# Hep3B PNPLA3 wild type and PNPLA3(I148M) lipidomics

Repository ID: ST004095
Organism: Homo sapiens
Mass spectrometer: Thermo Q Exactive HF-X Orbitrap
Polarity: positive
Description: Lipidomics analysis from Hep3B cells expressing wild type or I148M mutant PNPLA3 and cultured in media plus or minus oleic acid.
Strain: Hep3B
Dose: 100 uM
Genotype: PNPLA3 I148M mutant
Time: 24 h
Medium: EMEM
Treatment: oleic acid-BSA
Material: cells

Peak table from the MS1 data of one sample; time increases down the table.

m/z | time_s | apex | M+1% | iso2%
1711.4794 | 1214 | 3.9e6 | - | -
850.8256 | 1214 | 3.2e6 | - | -
218.9432 | 1214 | 3.1e6 | - | -
218.9488 | 1214 | 3.0e6 | - | -
849.2230 | 1214 | 2.9e6 | - | -
829.7046 | 1214 | 2.5e6 | - | -
856.0496 | 1215 | 6.3e6 | - | -
831.7420 | 1215 | 4.1e6 | - | -
212.1941 | 1215 | 3.0e6 | - | -
302.7920 | 1215 | 2.5e6 | - | -
212.1885 | 1216 | 2.8e6 | - | -
892.9456 | 1217 | 3.0e6 | - | -
905.8008 | 1217 | 2.8e6 | - | -
828.7119 | 1217 | 2.7e6 | - | -
1808.5745 | 1218 | 4.4e6 | - | -
225.1961 | 1218 | 2.3e6 | - | -
225.2018 | 1218 | 2.1e6 | - | -
1710.4749 | 1219 | 3.1e6 | - | -
932.8184 | 1219 | 2.2e6 | - | -
1762.5076 | 1219 | 1.5e6 | - | -
895.7154 | 1220 | 4.2e6 | 54 | -
1736.4964 | 1220 | 3.4e6 | 97 | -
1763.5146 | 1220 | 2.9e6 | - | -
869.6992 | 1220 | 2.7e6 | - | -
684.6118 | 1220 | 2.3e6 | - | -
1693.5200 | 1221 | 5.1e6 | 109 | 62
687.6304 | 1221 | 2.6e6 | - | -
1795.5682 | 1221 | 1.6e6 | - | -
1028.8628 | 1222 | 7.9e6 | 82 | 31
1667.5075 | 1222 | 3.1e6 | 108 | -
718.6463 | 1222 | 2.3e6 | - | -
1835.5984 | 1223 | 6.0e6 | 168 | 81
909.7848 | 1223 | 4.5e6 | 67 | -
982.8406 | 1223 | 4.3e6 | - | -
947.7440 | 1223 | 4.1e6 | 53 | -
1026.8460 | 1223 | 3.6e6 | 68 | -
1789.5276 | 1223 | 2.7e6 | - | -
231.7000 | 1223 | 1.6e6 | - | -
834.7547 | 1223 | 1.5e6 | - | -
1788.5284 | 1223 | 1.5e6 | - | -
956.8259 | 1224 | 6.2e6 | 85 | -
883.7756 | 1224 | 4.6e6 | 52 | -
921.7301 | 1224 | 4.5e6 | 75 | -
901.9089 | 1224 | 3.8e6 | - | -
927.9289 | 1224 | 2.9e6 | - | -
699.6035 | 1224 | 2.8e6 | - | -
835.7564 | 1224 | 2.0e6 | - | -
1764.5216 | 1224 | 1.8e6 | - | -
614.4843 | 1224 | 1.8e6 | - | -
942.8413 | 1224 | 3.1e6 | - | -
990.8501 | 1224 | 2.4e6 | - | -
1696.5352 | 1224 | 1.8e6 | - | -
719.6488 | 1224 | 1.6e6 | - | -
658.5099 | 1224 | 1.3e6 | - | -
984.8786 | 1225 | 7.1e6 | - | -
910.7343 | 1225 | 2.6e6 | - | -
663.4534 | 1225 | 2.0e6 | - | -
1719.5390 | 1226 | 7.9e6 | 145 | 78
944.8256 | 1226 | 6.7e6 | 57 | 31
1847.6037 | 1226 | 2.6e6 | 123 | -
1738.5164 | 1226 | 2.6e6 | 134 | -
702.6515 | 1226 | 2.4e6 | - | -
222.1962 | 1226 | 1.6e6 | - | -
222.2023 | 1226 | 1.5e6 | - | -
1825.6068 | 1227 | 5.0e6 | - | -
214.4587 | 1227 | 3.5e6 | - | -
1821.5844 | 1227 | 3.5e6 | 139 | -
665.6550 | 1227 | 3.5e6 | - | -
512.4160 | 1227 | 1.0e6 | - | -
883.7149 | 1228 | 4.5e6 | 46 | -
1712.4957 | 1228 | 2.7e6 | 121 | -
855.4245 | 1228 | 2.1e6 | - | -
658.5959 | 1228 | 1.7e6 | - | -
617.5498 | 1228 | 1.5e6 | - | -
215.9434 | 1228 | 1.4e6 | - | -
1795.5721 | 1229 | 3.4e6 | 150 | -
703.6553 | 1229 | 1.4e6 | - | -
540.4470 | 1229 | 1.1e6 | - | -
591.5317 | 1230 | 4.9e6 | 30 | -
892.7960 | 1230 | 3.7e6 | 75 | -
1769.5528 | 1230 | 3.5e6 | 124 | -
1777.5281 | 1230 | 2.2e6 | - | -
551.5034 | 1231 | 7.2e6 | - | -
931.7730 | 1231 | 6.6e6 | - | -
1630.4959 | 1231 | 4.1e6 | - | -
723.6011 | 1231 | 2.9e6 | - | -
955.7785 | 1231 | 2.3e6 | - | -
857.6988 | 1231 | 1.9e6 | - | -
615.5344 | 1231 | 1.8e6 | - | -
704.6284 | 1231 | 1.3e6 | - | -
745.6565 | 1232 | 4.3e6 | - | -
1836.6036 | 1232 | 4.0e6 | - | -
665.5981 | 1232 | 3.9e6 | 64 | -
667.6130 | 1232 | 3.9e6 | - | -
1826.6110 | 1232 | 2.2e6 | - | -
482.4051 | 1232 | 1.7e6 | - | -
384.3259 | 1232 | 1.2e6 | - | -
1824.6027 | 1233 | 7.4e6 | - | -
1849.6145 | 1233 | 4.1e6 | 150 | 79
666.6585 | 1233 | 2.0e6 | - | -
700.6071 | 1233 | 1.5e6 | - | -
683.6571 | 1233 | 1.5e6 | - | -
1885.6143 | 1233 | 1.2e6 | 168 | -
1034.8728 | 1233 | 8.5e6 | 94 | 31
999.7771 | 1233 | 8.4e6 | 54 | 22
961.8216 | 1233 | 5.8e6 | 73 | -
1020.8923 | 1233 | 5.3e6 | 49 | -
1019.8775 | 1233 | 3.5e6 | - | -
244.7149 | 1233 | 2.4e6 | - | -
244.7073 | 1233 | 2.4e6 | - | -
725.6884 | 1233 | 1.1e6 | - | -
935.8061 | 1234 | 5.0e6 | 91 | -
985.8814 | 1234 | 2.9e6 | - | -
668.6164 | 1234 | 2.5e6 | - | -
526.4308 | 1234 | 1.8e6 | - | -
238.4545 | 1234 | 1.7e6 | - | -
1875.6323 | 1234 | 1.7e6 | 122 | -
244.9585 | 1234 | 1.4e6 | - | -
653.5503 | 1235 | 7.2e6 | 38 | -
1009.8617 | 1235 | 6.8e6 | 31 | -
1008.8569 | 1235 | 6.6e6 | - | -
973.7634 | 1235 | 5.9e6 | 60 | 24
994.8776 | 1235 | 3.9e6 | - | -
993.8611 | 1235 | 2.7e6 | - | -
238.2037 | 1235 | 2.1e6 | - | -
746.6598 | 1235 | 2.0e6 | - | -
968.8860 | 1235 | 1.5e6 | - | -
1861.6192 | 1236 | 4.9e6 | 164 | -
1865.6348 | 1237 | 3.7e6 | - | -
967.8463 | 1237 | 3.2e6 | - | -
963.9061 | 1237 | 2.1e6 | - | -
824.7696 | 1238 | 4.8e6 | - | -
924.7492 | 1238 | 4.5e6 | - | -
911.8202 | 1240 | 8.5e6 | - | -
225.6997 | 1240 | 5.8e6 | - | -
225.7065 | 1240 | 5.1e6 | - | -
225.9571 | 1240 | 3.7e6 | - | -
225.8276 | 1240 | 2.7e6 | - | -
1785.5823 | 1241 | 5.2e6 | 138 | -
885.7902 | 1241 | 5.2e6 | - | -
896.9135 | 1241 | 3.3e6 | - | -
225.9508 | 1242 | 3.4e6 | - | -
214.4564 | 1242 | 7.9e6 | - | -
606.5449 | 1242 | 7.2e6 | - | -
219.2023 | 1242 | 4.3e6 | - | -
302.7900 | 1242 | 2.7e6 | - | -
870.2512 | 1243 | 7.5e6 | - | -
932.8335 | 1244 | 5.7e6 | - | -
219.1961 | 1244 | 4.3e6 | - | -
858.0908 | 1245 | 5.0e6 | - | -
1715.5128 | 1245 | 4.3e6 | - | -
844.5669 | 1245 | 2.6e6 | - | -
843.5738 | 1246 | 4.9e6 | - | -
631.5646 | 1246 | 3.4e6 | - | -
1742.5294 | 1246 | 3.2e6 | - | -
212.6981 | 1246 | 2.7e6 | - | -
881.8044 | 1246 | 2.3e6 | - | -
549.4879 | 1247 | 7.2e6 | 45 | -
1689.5002 | 1247 | 3.2e6 | - | -
979.8517 | 1248 | 7.4e6 | - | -
575.5032 | 1248 | 6.9e6 | - | -
629.5503 | 1248 | 6.7e6 | 47 | -
993.8674 | 1248 | 5.5e6 | - | -
992.8655 | 1248 | 5.3e6 | - | -
523.4721 | 1248 | 4.4e6 | - | -
907.8175 | 1248 | 2.8e6 | - | -
871.7184 | 1248 | 1.8e6 | - | -
914.8177 | 1249 | 7.3e6 | - | -
1697.5546 | 1249 | 5.6e6 | 116 | 98
601.5182 | 1249 | 4.8e6 | 45 | -
903.7158 | 1249 | 2.8e6 | - | -
1671.5406 | 1249 | 1.5e6 | - | -
1749.5839 | 1250 | 7.9e6 | 129 | 78
1775.6017 | 1250 | 7.0e6 | 134 | 100
1723.5701 | 1250 | 6.5e6 | 106 | 77
923.7459 | 1250 | 2.6e6 | - | -
959.8508 | 1250 | 2.5e6 | - | -
655.5661 | 1250 | 1.8e6 | - | -
926.8172 | 1251 | 8.6e6 | - | -
1839.6339 | 1251 | 4.6e6 | 106 | 66
897.7298 | 1251 | 2.1e6 | - | -
526.4311 | 1251 | 1.7e6 | - | -
949.7610 | 1251 | 1.6e6 | - | -
985.8192 | 1252 | 8.4e6 | 75 | -
933.7884 | 1252 | 6.9e6 | 71 | 23
1891.6653 | 1252 | 3.6e6 | 114 | 80
1865.6468 | 1252 | 3.4e6 | 131 | 74
1842.6437 | 1252 | 2.1e6 | - | -
614.4838 | 1252 | 1.7e6 | - | -
963.8381 | 1252 | 1.6e6 | - | -
911.8033 | 1252 | 1.5e6 | - | -
701.5827 | 1252 | 1.2e6 | - | -
1827.6330 | 1253 | 8.3e6 | 105 | 72
1880.6677 | 1253 | 6.9e6 | - | -
862.7848 | 1253 | 6.5e6 | 76 | -
959.8024 | 1253 | 4.9e6 | 63 | 26
681.5818 | 1253 | 4.8e6 | - | -
1030.8800 | 1253 | 2.7e6 | - | -
666.6011 | 1253 | 2.1e6 | - | -
1918.6864 | 1253 | 1.7e6 | - | -
